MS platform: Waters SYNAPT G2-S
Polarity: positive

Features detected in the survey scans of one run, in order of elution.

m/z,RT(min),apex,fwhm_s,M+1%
256.961,6.64,2.3e2,4,-
768.115,6.67,4.1e2,2,-
82.998,6.67,2.9e2,4,-
194.123,6.67,2.8e2,1,-
256.965,6.68,4.5e2,9,-
768.125,6.68,3.6e2,1,-
415.251,6.70,4.6e2,1,-
432.273,6.70,3.3e2,2,-
415.256,6.72,4.8e2,3,-
371.228,6.72,3.0e2,3,-
150.113,6.73,2.6e2,2,-
111.092,6.73,2.3e2,2,-
432.281,6.75,4.2e2,7,35
427.092,6.75,2.6e2,2,-
275.051,6.75,3.5e2,2,-
128.954,6.80,2.7e2,4,-
768.119,6.80,4.1e2,4,-
432.590,6.81,3.3e2,1,-
149.024,6.81,2.6e2,1,-
384.563,6.81,5.3e2,4,54
111.092,6.81,3.4e2,1,-
256.964,6.82,3.8e2,3,-
426.591,6.82,3.3e2,3,-
261.129,6.82,2.5e2,4,-
852.171,6.82,2.9e2,4,-
415.253,6.82,2.7e2,6,-
432.595,6.85,3.7e2,5,-
864.177,6.85,3.0e2,4,-
638.113,6.85,2.5e2,3,60
852.191,6.85,2.4e2,3,49
275.050,6.86,5.5e2,5,-
638.107,6.86,2.6e2,3,59
171.149,6.86,2.3e2,1,-
136.062,6.86,2.4e2,6,-
768.122,6.87,4.2e2,2,-
128.954,6.87,3.2e2,2,-
150.113,6.87,3.1e2,6,-
214.954,6.87,2.4e2,4,-
459.283,6.90,2.5e2,2,-
275.051,6.90,3.4e2,3,-
459.279,6.90,2.4e2,5,-
432.278,6.91,2.5e2,1,-
183.113,6.91,2.3e2,4,-
577.235,6.92,2.5e2,1,-
111.092,6.93,2.5e2,2,-
128.953,6.95,2.8e2,3,-
194.118,6.97,5.6e2,1,-
476.308,6.97,4.3e2,5,51
149.023,6.98,2.5e2,2,-
476.304,6.98,4.5e2,3,-
82.998,6.99,3.0e2,1,-
157.975,6.99,2.7e2,1,-
432.277,6.99,2.4e2,2,-
150.113,7.00,2.8e2,2,-
384.564,7.00,2.7e2,6,-
415.252,7.01,3.2e2,2,-
182.191,7.01,3.0e2,3,-
503.304,7.07,2.6e2,5,-
382.548,7.07,2.2e2,2,-
476.305,7.08,4.1e2,1,-
136.062,7.08,2.3e2,1,-
128.955,7.10,3.4e2,1,-
256.965,7.11,5.3e2,7,-
128.954,7.11,3.4e2,2,-
111.092,7.13,3.1e2,2,-
275.048,7.13,2.8e2,3,-
150.113,7.15,3.9e2,2,-
149.024,7.16,3.0e2,1,-
183.114,7.16,3.9e2,1,-
476.306,7.17,3.2e2,3,-
565.359,7.19,4.2e2,1,-
564.363,7.19,5.7e2,1,-
82.998,7.19,3.1e2,4,-
170.129,7.20,2.4e2,1,-
867.825,7.25,4.0e2,11,-
471.552,7.25,3.2e2,14,-
867.870,7.31,5.1e2,9,-
312.050,7.31,4.6e2,18,-
892.654,7.31,4.1e2,7,111
357.148,7.31,3.8e2,9,-
461.562,7.31,3.5e2,19,-
867.803,7.31,3.4e2,11,-
867.750,7.31,3.3e2,13,-
78.038,7.31,2.6e2,11,-
769.081,7.31,2.6e2,18,-
867.952,7.34,4.7e2,6,-
489.994,7.34,4.6e2,9,-
891.171,7.34,4.2e2,21,-
886.657,7.34,2.5e2,18,-
403.539,7.37,4.9e2,19,-
279.114,7.37,3.4e2,18,-
529.985,7.41,5.4e2,21,-
395.554,7.41,4.7e2,19,-
887.166,7.41,4.6e2,16,-
455.221,7.41,3.4e2,19,-
751.126,7.41,2.7e2,12,-
137.067,7.41,2.5e2,18,-
766.105,7.41,2.5e2,13,-
463.150,7.44,3.1e2,18,-
454.074,7.44,2.7e2,26,-
